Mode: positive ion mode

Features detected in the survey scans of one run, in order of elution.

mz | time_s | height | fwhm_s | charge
165.995 | 876 | 1.3e1 | 5 | -
422.389 | 876 | 1.0e1 | 6 | -
538.530 | 876 | 7.1e0 | 5 | -
506.486 | 876 | 1.4e1 | 4 | -
284.915 | 877 | 2.6e1 | 7 | -
142.989 | 877 | 1.8e1 | 5 | -
223.993 | 877 | 3.2e1 | 4 | -
572.510 | 877 | 5.1e0 | 3 | -
541.205 | 878 | 2.2e1 | 6 | -
604.585 | 878 | 7.1e0 | 6 | -
662.676 | 878 | 4.1e0 | 5 | -
245.887 | 878 | 2.7e1 | 5 | -
448.259 | 878 | 1.9e1 | 10 | -
138.981 | 878 | 1.1e1 | 6 | -
125.978 | 879 | 7.1e0 | 3 | -
101.013 | 880 | 1.3e1 | 4 | -
367.637 | 880 | 1.0e1 | 4 | -
581.586 | 880 | 5.1e0 | 5 | -
147.957 | 880 | 4.1e0 | 6 | -
654.348 | 880 | 2.1e1 | 5 | -
505.254 | 880 | 1.9e1 | 4 | -
659.301 | 880 | 1.3e1 | 5 | -
617.589 | 881 | 6.1e0 | 2 | -
442.459 | 881 | 5.1e0 | 5 | -
311.267 | 881 | 2.5e1 | 4 | -
664.677 | 881 | 6.1e0 | 6 | -
524.527 | 881 | 6.1e0 | 6 | -
172.995 | 882 | 6.1e0 | 5 | -
165.994 | 882 | 1.6e1 | 7 | -
620.624 | 882 | 1.4e1 | 3 | -
183.969 | 883 | 6.3e0 | 6 | -
702.689 | 883 | 5.1e0 | 4 | -
505.262 | 883 | 2.4e1 | 4 | -
101.512 | 883 | 1.4e1 | 4 | -
313.913 | 884 | 1.2e1 | 5 | -
566.585 | 884 | 1.1e1 | 4 | -
112.091 | 884 | 6.1e0 | 4 | -
408.378 | 884 | 5.1e0 | 4 | -
290.607 | 884 | 7.1e0 | 5 | -
100.957 | 884 | 6.7e0 | 4 | -
270.600 | 884 | 4.1e0 | 5 | -
541.216 | 885 | 2.2e1 | 4 | -
110.024 | 885 | 1.6e1 | 3 | -
518.489 | 885 | 9.1e0 | 4 | -
658.639 | 885 | 7.2e0 | 5 | -
138.974 | 885 | 6.8e0 | 4 | -
664.677 | 885 | 6.1e0 | 6 | -
543.229 | 886 | 6.1e0 | 5 | -
492.460 | 886 | 1.3e1 | 5 | -
467.275 | 886 | 1.3e1 | 7 | -
614.551 | 886 | 1.1e1 | 5 | -
145.957 | 887 | 3.1e1 | 5 | -
101.012 | 887 | 1.5e1 | 5 | -
167.992 | 887 | 6.1e0 | 6 | -
140.997 | 888 | 3.6e1 | 9 | -
541.206 | 888 | 2.5e1 | 4 | -
544.480 | 888 | 8.1e0 | 3 | -
137.969 | 888 | 1.0e1 | 3 | -
646.652 | 888 | 8.9e0 | 3 | -
674.667 | 888 | 8.1e0 | 5 | -
140.463 | 888 | 3.0e0 | 3 | -
186.987 | 889 | 3.2e1 | 6 | -
637.314 | 889 | 2.2e1 | 4 | -
565.557 | 889 | 8.8e0 | 3 | -
483.278 | 889 | 8.4e0 | 4 | -
554.564 | 889 | 1.7e1 | 3 | -
504.467 | 889 | 1.0e1 | 5 | -
494.838 | 889 | 8.1e0 | 6 | -
634.662 | 890 | 1.1e1 | 2 | -
149.024 | 890 | 6.1e0 | 6 | -
241.897 | 890 | 2.2e1 | 6 | -
578.586 | 890 | 1.1e1 | 4 | -
616.591 | 890 | 8.1e0 | 4 | -
282.288 | 891 | 2.2e1 | 5 | -
638.664 | 891 | 6.1e0 | 4 | -
182.199 | 891 | 1.1e1 | 4 | -
498.526 | 891 | 1.0e1 | 4 | -
558.496 | 891 | 7.1e0 | 6 | -
541.197 | 892 | 2.3e1 | 4 | -
612.659 | 892 | 6.1e0 | 3 | -
626.607 | 892 | 6.1e0 | 6 | -
580.580 | 892 | 1.5e1 | 6 | -
620.608 | 893 | 1.3e1 | 5 | -
224.990 | 893 | 8.1e0 | 3 | -
124.967 | 893 | 5.1e0 | 2 | -
520.502 | 893 | 1.9e1 | 6 | -
102.128 | 893 | 1.3e1 | 6 | -
688.127 | 893 | 4.4e0 | 5 | -
144.986 | 894 | 2.8e1 | 4 | -
102.085 | 894 | 7.1e0 | 6 | -
171.154 | 894 | 4.1e0 | 4 | -
536.517 | 894 | 1.6e1 | 7 | -
494.811 | 894 | 1.1e1 | 3 | -
715.219 | 894 | 1.0e1 | 6 | -
548.515 | 895 | 1.6e1 | 5 | -
532.506 | 895 | 1.5e1 | 4 | -
702.695 | 895 | 6.1e0 | 5 | -
250.866 | 895 | 4.2e0 | 3 | -
223.992 | 896 | 3.6e1 | 13 | -
552.543 | 896 | 1.5e1 | 4 | -
534.509 | 896 | 1.4e1 | 14 | -
448.258 | 896 | 1.3e1 | 3 | -
117.960 | 896 | 1.3e1 | 7 | -
617.592 | 896 | 7.1e0 | 5 | -
302.984 | 897 | 1.1e1 | 4 | -
638.660 | 897 | 9.1e0 | 4 | -
927.229 | 897 | 6.1e0 | 3 | -
585.511 | 897 | 5.1e0 | 6 | -
256.922 | 897 | 2.0e1 | 4 | -
524.534 | 897 | 1.5e1 | 5 | -
554.568 | 897 | 1.2e1 | 5 | -
125.979 | 897 | 1.1e1 | 4 | -
656.624 | 897 | 9.1e0 | 4 | -
101.506 | 898 | 2.0e1 | 5 | -
622.606 | 898 | 9.1e0 | 4 | -
522.502 | 898 | 1.9e1 | 4 | 1
538.529 | 898 | 1.5e1 | 4 | -
630.615 | 898 | 8.5e0 | 5 | -
574.549 | 899 | 1.2e1 | 5 | -
149.026 | 899 | 9.1e0 | 3 | -
140.956 | 899 | 8.4e0 | 4 | -
715.237 | 899 | 8.1e0 | 5 | -
258.916 | 900 | 1.7e1 | 6 | -
113.520 | 900 | 1.2e1 | 11 | -
603.568 | 900 | 6.1e0 | 4 | -
167.989 | 900 | 1.4e1 | 3 | -
188.991 | 900 | 1.0e1 | 5 | -
142.998 | 901 | 2.7e1 | 5 | -
100.960 | 901 | 1.5e1 | 10 | -
314.282 | 901 | 1.2e1 | 8 | -
928.255 | 901 | 9.7e0 | 6 | -
188.974 | 901 | 6.1e0 | 8 | -
138.985 | 901 | 2.7e1 | 5 | -
539.206 | 901 | 2.0e1 | 5 | -
183.967 | 902 | 1.3e1 | 5 | -
111.972 | 902 | 5.4e0 | 4 | -
478.454 | 902 | 7.1e0 | 7 | -
505.263 | 903 | 2.4e1 | 10 | -
620.616 | 903 | 2.1e1 | 5 | -
518.474 | 903 | 1.7e1 | 6 | -
313.907 | 903 | 2.1e1 | 5 | -
535.492 | 903 | 6.1e0 | 4 | -
536.526 | 904 | 1.9e1 | 4 | -
562.534 | 904 | 1.5e1 | 3 | -
551.536 | 904 | 1.3e1 | 4 | -
111.122 | 904 | 7.1e0 | 3 | -
256.918 | 904 | 2.3e1 | 6 | -
113.968 | 904 | 1.9e1 | 4 | -
313.274 | 905 | 2.7e1 | 4 | -
146.984 | 905 | 2.3e1 | 7 | -
546.524 | 905 | 1.7e1 | 5 | -
496.500 | 905 | 1.7e1 | 8 | -
543.209 | 905 | 1.0e1 | 4 | -
483.466 | 905 | 7.1e0 | 4 | -
552.559 | 906 | 1.8e1 | 6 | -
927.245 | 906 | 1.4e1 | 5 | -
656.595 | 906 | 1.0e1 | 4 | -
678.712 | 906 | 8.8e0 | 5 | -
548.521 | 906 | 2.1e1 | 3 | -
149.030 | 906 | 8.1e0 | 4 | -
185.117 | 906 | 7.1e0 | 4 | -
138.982 | 907 | 3.2e1 | 6 | -
607.617 | 907 | 1.2e1 | 5 | -
700.691 | 907 | 1.1e1 | 4 | -
102.515 | 907 | 9.1e0 | 3 | -
170.104 | 907 | 5.1e0 | 4 | -
564.560 | 907 | 2.2e1 | 9 | -
567.575 | 907 | 1.4e1 | 5 | -
147.939 | 908 | 9.9e0 | 3 | -
158.961 | 908 | 9.0e0 | 3 | -
495.497 | 908 | 8.1e0 | 4 | -
485.306 | 908 | 5.3e0 | 5 | -
165.993 | 908 | 3.0e1 | 7 | -
156.996 | 908 | 2.1e1 | 10 | -
578.577 | 908 | 2.1e1 | 3 | -
560.529 | 908 | 1.9e1 | 7 | -
618.596 | 908 | 1.7e1 | 6 | -
506.485 | 909 | 1.5e1 | 10 | -
596.612 | 909 | 1.3e1 | 6 | -
927.270 | 909 | 9.9e0 | 5 | -
562.549 | 909 | 2.0e1 | 3 | -
102.133 | 909 | 1.8e1 | 12 | -
112.084 | 909 | 9.1e0 | 4 | -
594.616 | 910 | 2.0e1 | 3 | -
113.969 | 910 | 1.9e1 | 4 | -
606.607 | 910 | 1.8e1 | 4 | -
623.607 | 910 | 6.7e0 | 4 | -
448.271 | 910 | 5.4e0 | 5 | -
110.020 | 910 | 2.7e1 | 14 | -
453.786 | 910 | 2.5e1 | 3 | -
554.576 | 910 | 2.0e1 | 9 | -
447.253 | 910 | 1.9e1 | 6 | -
105.952 | 910 | 3.5e0 | 3 | -
552.556 | 911 | 2.8e1 | 8 | -
592.589 | 911 | 2.0e1 | 9 | -
100.964 | 911 | 2.0e1 | 8 | -
158.967 | 911 | 1.5e1 | 5 | -
246.882 | 911 | 1.4e1 | 4 | -
354.926 | 911 | 8.4e0 | 8 | -
313.286 | 911 | 3.3e1 | 5 | -
